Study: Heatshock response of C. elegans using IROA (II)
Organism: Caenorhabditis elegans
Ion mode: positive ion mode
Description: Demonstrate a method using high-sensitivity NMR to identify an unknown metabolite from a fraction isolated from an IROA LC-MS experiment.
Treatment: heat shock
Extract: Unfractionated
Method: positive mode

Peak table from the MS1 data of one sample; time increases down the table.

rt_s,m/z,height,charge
293,447.2416,6.6e6,-
293,105.1005,5.8e6,-
293,125.0612,5.7e6,-
293,446.2385,5.4e6,-
293,301.1108,4.4e6,-
293,146.1651,4.1e6,-
293,312.1477,3.8e6,-
293,143.0718,3.8e6,-
293,427.2365,3.7e6,-
293,104.0971,3.7e6,-
293,140.0616,3.6e6,-
293,445.2353,3.5e6,-
293,111.0807,3.4e6,-
293,327.2010,3.0e6,-
293,436.2188,2.9e6,-
293,449.2479,2.8e6,-
293,444.2319,2.6e6,-
293,443.2893,2.6e6,-
293,451.2688,2.4e6,-
293,152.1854,1.6e6,-
293,302.1142,1.6e6,-
293,443.2285,1.4e6,-
293,124.0833,1.1e6,-
293,310.1410,1.0e6,-
293,175.1243,1.0e6,-
293,90.5069,7.0e5,-
293,112.0878,5.8e5,-
293,438.2731,5.8e5,-
293,107.1163,5.5e5,-
293,117.0847,5.4e5,-
295,163.0752,8.4e6,-
295,198.1978,7.4e6,-
295,197.1943,7.0e6,-
295,171.1018,6.4e6,-
295,164.0786,5.4e6,-
295,448.2450,5.0e6,-
295,125.0976,4.6e6,-
295,123.0907,4.6e6,-
295,99.0803,4.3e6,-
295,122.0680,4.2e6,-
295,190.1288,4.1e6,-
295,103.0541,4.0e6,-
295,426.2326,4.0e6,-
295,193.1810,3.5e6,-
295,442.2863,3.3e6,-
295,196.1911,3.0e6,-
295,140.0791,2.8e6,-
295,110.0776,2.8e6,-
295,131.0490,2.7e6,-
295,295.1284,2.7e6,-
295,296.1316,2.4e6,-
295,124.0941,2.3e6,-
295,118.0651,2.3e6,-
295,103.0937,1.5e6,-
295,155.1542,1.2e6,-
295,104.0575,1.2e6,-
295,170.0988,1.1e6,-
295,204.1014,1.0e6,-
295,91.0537,9.3e5,-
295,447.1624,8.6e5,-
295,119.0684,8.2e5,-
295,143.1070,7.6e5,-
295,116.0785,7.5e5,-
295,99.0136,7.2e5,-
296,113.0596,5.0e6,-
296,323.1714,1.6e6,-
296,124.0855,1.2e6,-
296,135.0804,7.5e5,-
296,155.1066,7.0e5,-
296,200.9725,6.0e5,-
296,154.9669,5.7e5,-
297,224.1109,7.3e6,-
297,81.5206,6.1e6,-
297,111.0391,4.0e6,-
297,231.1345,3.0e6,-
297,144.1026,2.1e6,-
297,136.0758,1.5e6,-
297,158.0029,7.3e5,-
297,137.0598,6.1e5,-
297,98.0137,6.0e5,-
298,153.0910,2.9e6,-
298,211.0940,1.9e6,-
298,144.0809,1.7e6,-
298,145.0842,9.3e5,-
298,156.1020,8.0e5,-
298,158.1541,5.6e5,-
299,179.1280,3.8e6,-
299,282.0972,2.0e6,-
299,283.1006,1.4e6,-
299,198.1910,1.3e6,-
299,123.0487,1.2e6,-
299,294.1374,8.1e5,-
299,266.1364,6.8e5,-
300,406.2436,1.5e6,-
300,407.2470,1.3e6,-
300,409.2523,7.3e5,-
300,160.1332,6.0e5,-
301,138.0914,1.2e6,-
301,253.1645,7.9e5,-
302,146.0905,5.5e6,-
302,142.0773,5.0e6,-
302,153.1386,3.0e6,-
302,157.1521,2.7e6,-
302,195.0878,1.9e6,-
302,190.0897,1.3e6,-
302,193.0998,1.1e6,-
302,158.9614,6.4e5,-
302,223.1540,5.9e5,-
303,316.2118,9.0e6,-
303,81.5206,6.3e6,-
303,89.5067,6.1e6,-
303,110.5218,2.8e6,-
303,113.0961,2.4e6,-
303,155.1067,2.1e6,-
303,157.0860,1.6e6,-
303,289.1620,1.4e6,-
303,155.0703,1.4e6,-
303,129.0911,1.3e6,-
303,213.1096,1.2e6,-
303,173.1173,8.9e5,-
303,124.0758,7.5e5,-
303,171.9930,7.5e5,-
303,169.9774,7.0e5,-
303,146.0793,6.9e5,-
303,91.0276,6.6e5,-
303,84.0596,6.3e5,-
303,199.9878,6.2e5,-
303,140.0597,5.5e5,-
304,393.2095,3.1e6,-
304,223.0940,1.2e6,-
304,158.1176,1.1e6,-
306,145.0353,4.2e6,-
306,183.1017,3.4e6,1
306,218.1388,1.2e6,-
307,255.2002,5.4e6,-
307,253.1935,3.9e6,-
307,254.1968,3.4e6,-
307,291.1451,2.3e6,-
307,252.1901,2.1e6,-
307,293.1518,1.9e6,-
307,195.0992,1.9e6,-
307,251.1868,1.1e6,-
307,172.0969,7.7e5,-
308,309.2121,8.5e6,-
308,310.2154,8.1e6,-
308,297.1720,3.6e6,-
308,97.0649,2.1e6,-
308,95.0856,8.8e5,-
308,301.1112,5.5e5,-
309,300.1078,9.1e5,-
310,115.0754,2.8e6,-
311,110.1320,7.5e6,-
311,109.1258,4.6e6,-
311,109.1287,4.0e6,-
311,108.1224,2.7e6,-
311,107.0492,2.7e6,-
311,104.1118,2.2e6,-
311,285.2040,2.1e6,-
311,108.1253,2.0e6,-
311,300.1987,1.6e6,-
311,257.0995,1.4e6,-
311,274.1671,9.4e5,-
311,84.0886,8.6e5,-
311,132.1068,8.2e5,-
311,130.0943,8.2e5,-
312,99.0805,9.0e6,-
312,280.1728,8.7e6,-
312,103.0939,7.7e6,-
312,279.1694,7.4e6,-
312,127.0754,6.5e6,1
312,149.1173,6.3e6,1
312,281.1760,6.2e6,-
312,81.0700,5.7e6,1
312,171.0990,4.9e6,1
312,269.1359,4.8e6,-
312,278.1661,4.5e6,-
312,108.1195,3.0e6,-
312,133.0467,2.8e6,-
312,270.1392,2.7e6,-
312,100.0838,2.7e6,-
312,107.1132,2.5e6,-
312,117.0910,2.3e6,-
312,240.0317,2.1e6,-
312,167.0679,2.0e6,-
312,109.0649,2.0e6,-
312,275.2174,1.8e6,-
312,145.0861,1.7e6,-
312,107.1161,1.6e6,-
312,106.1099,1.5e6,-
312,276.2207,1.3e6,-
312,131.1067,9.6e5,-
312,264.1805,8.2e5,-
312,217.1073,7.8e5,-
312,295.1430,7.0e5,-
313,73.0649,1.7e6,-
313,243.0263,7.3e5,-
313,141.0441,5.3e5,-
314,167.1067,3.0e6,-
314,437.2357,1.9e6,-
314,225.1096,1.6e6,-
314,185.1173,1.5e6,-
314,119.0703,1.4e6,-
314,159.1017,1.0e6,-
314,184.1355,7.9e5,-
314,87.0441,6.5e5,-
315,146.0905,5.1e6,-
315,142.0773,4.7e6,-
315,129.0910,3.0e6,-
315,215.1254,2.9e6,-
315,193.1435,2.6e6,1
315,167.0339,2.1e6,-
315,187.1329,1.3e6,-
315,271.1151,1.2e6,-
315,198.1489,1.1e6,-
315,111.0805,1.1e6,-
315,169.1223,8.1e5,-
315,238.1413,7.1e5,-
315,169.0760,6.7e5,-
315,204.1232,6.6e5,-
317,165.0538,3.8e6,-
317,161.0403,3.7e6,-
317,125.0428,3.6e6,-
317,129.0562,3.3e6,-
317,101.0613,2.6e6,-
317,119.0605,1.6e6,-
317,106.0288,1.0e6,-
317,112.0490,9.2e5,-
317,155.0703,7.7e5,-
317,140.0597,5.9e5,-
318,225.1598,9.0e6,-
318,229.1732,7.9e6,-
318,81.5206,5.9e6,-
318,223.1541,2.7e6,-
318,226.1631,2.6e6,-
318,99.0138,6.0e5,-
319,209.0922,2.7e6,-
319,216.1157,2.5e6,-
322,251.1267,6.7e5,-
322,151.1119,6.0e5,-
322,229.1435,5.4e5,-
323,186.1490,5.5e6,1
323,481.2621,1.5e6,-
323,211.1331,9.2e5,-
323,201.1123,7.1e5,-
323,267.1202,5.6e5,-
324,206.1541,5.8e6,-
324,167.1068,4.9e6,-
324,225.1098,4.5e6,-
324,185.1174,4.4e6,-
324,360.0843,2.4e6,-
324,361.0877,1.6e6,-
324,149.0962,8.4e5,-
325,137.0599,4.5e6,1
325,119.0493,1.7e6,-
327,183.1017,3.0e6,1
327,110.5218,3.0e6,-
327,223.0941,8.1e5,-
329,111.1168,8.6e6,-
329,232.1651,6.8e6,-
329,223.1350,5.7e6,-
329,205.1052,3.6e6,-
329,216.1421,3.0e6,-
329,215.1388,1.9e6,-
329,299.5975,1.6e6,-
329,299.0958,1.3e6,-
330,221.1195,8.2e6,-
330,240.1804,5.5e6,1
330,211.1165,3.8e6,-
330,227.1397,3.4e6,-
330,204.0931,3.1e6,-
330,222.1232,2.8e6,-
330,223.1539,1.1e6,-
330,205.0968,1.0e6,-
330,160.0757,9.9e5,-
330,131.1006,9.4e5,-
330,252.1316,8.0e5,-
330,245.1359,7.8e5,-
330,241.0947,7.6e5,-
330,99.0138,5.8e5,-
331,254.1363,7.5e5,-
331,130.0943,5.9e5,-
331,237.1696,5.5e5,-
332,520.3331,6.1e6,1
332,167.1544,4.1e6,-
332,127.0754,3.9e6,-
332,99.0805,1.6e6,-
332,416.2278,7.4e5,-
332,120.0557,5.7e5,-
333,171.1678,3.5e6,-
333,149.1174,1.6e6,-
334,123.1169,7.1e5,-
335,183.1381,1.2e6,-
335,165.1276,6.4e5,-
336,170.1177,8.1e6,1
336,210.1102,7.2e6,-
336,188.1284,4.8e6,-
336,142.1228,7.2e5,-
338,185.1174,5.4e6,1
338,167.1068,4.5e6,1
338,110.5218,3.2e6,-
338,225.1097,2.6e6,-
338,169.0860,2.2e6,1
338,310.5896,1.2e6,-
338,311.0913,1.1e6,-
338,310.0879,9.5e5,-
338,190.1488,7.5e5,-
338,189.1424,6.8e5,-
339,89.5067,6.1e6,-
339,309.1445,3.5e6,-
339,310.1478,2.6e6,-
339,318.1748,2.5e6,-
339,323.1914,2.3e6,-
339,322.1881,2.3e6,-
339,171.1018,1.7e6,1
339,314.1612,1.6e6,-
339,123.0488,1.4e6,-
339,321.1848,1.4e6,-
339,139.1118,5.8e5,-
340,564.3592,3.9e6,-
340,271.1152,2.3e6,-
340,231.1227,1.4e6,-
340,211.0941,1.1e6,-
341,109.1013,2.6e6,1
341,129.0911,2.2e6,-
341,127.1118,1.7e6,1
341,213.1159,1.6e6,-
341,194.1178,1.2e6,-
341,211.1694,1.2e6,-
341,269.1724,1.1e6,-
341,279.1703,8.2e5,-
341,288.2006,7.9e5,-
341,285.1904,7.9e5,-
341,280.1738,6.5e5,-
341,294.2206,5.7e5,-
342,115.0754,2.8e6,-
342,285.1308,2.1e6,-
342,120.0922,1.5e6,-
342,133.0860,1.3e6,-
342,138.1028,1.3e6,-
342,299.1466,1.1e6,-
342,286.1342,1.0e6,-
342,295.1643,8.8e5,-
342,119.0897,8.4e5,-
342,130.0945,6.8e5,-
342,116.0787,6.3e5,-
342,296.1678,6.2e5,-
343,97.0649,7.1e5,-
343,187.0966,7.0e5,-
344,198.1490,1.7e6,-
344,238.1414,1.6e6,-
344,151.0754,1.5e6,-
344,209.0786,7.7e5,-
344,223.0939,7.1e5,-
345,284.2068,2.1e6,-
345,211.0367,8.0e5,-
346,123.0440,3.2e6,-
346,566.1578,1.1e6,-
349,492.1314,4.5e6,-
349,493.1347,3.8e6,-
349,143.1068,3.7e6,-
349,508.1852,3.3e6,-
349,509.1887,2.6e6,-
349,507.1819,2.4e6,-
349,125.0962,1.7e6,-
349,453.3436,9.1e5,-
349,210.1489,7.7e5,-
349,307.1150,6.4e5,-
349,250.1120,6.3e5,-
350,114.0735,1.9e6,-
350,324.2313,1.3e6,-
350,323.2279,1.2e6,-
351,212.1646,6.6e6,-
351,252.1571,6.1e6,-
351,228.1595,1.3e6,-
351,194.1541,1.2e6,-
351,181.1224,9.9e5,-
351,239.1255,6.8e5,-
351,250.1414,6.6e5,-
352,239.1754,4.0e6,-
352,243.1889,3.2e6,-
352,110.5218,3.1e6,-
353,322.1849,3.4e6,-
353,652.4118,1.2e6,-
353,217.1911,5.9e5,-
354,194.1152,4.1e6,1
354,155.1067,2.8e6,1
354,148.0520,1.5e6,-
354,270.0423,1.2e6,-
354,242.1312,1.1e6,-
354,168.5653,6.6e5,-
355,364.2729,2.5e6,-
355,365.2763,1.9e6,-
355,346.2126,1.6e6,-
355,347.2159,1.5e6,-
355,169.1224,1.0e6,-
355,139.0754,1.0e6,-
355,173.1174,8.3e5,-
355,151.1119,7.7e5,-
357,694.2415,7.5e5,-
357,144.1099,6.3e5,-
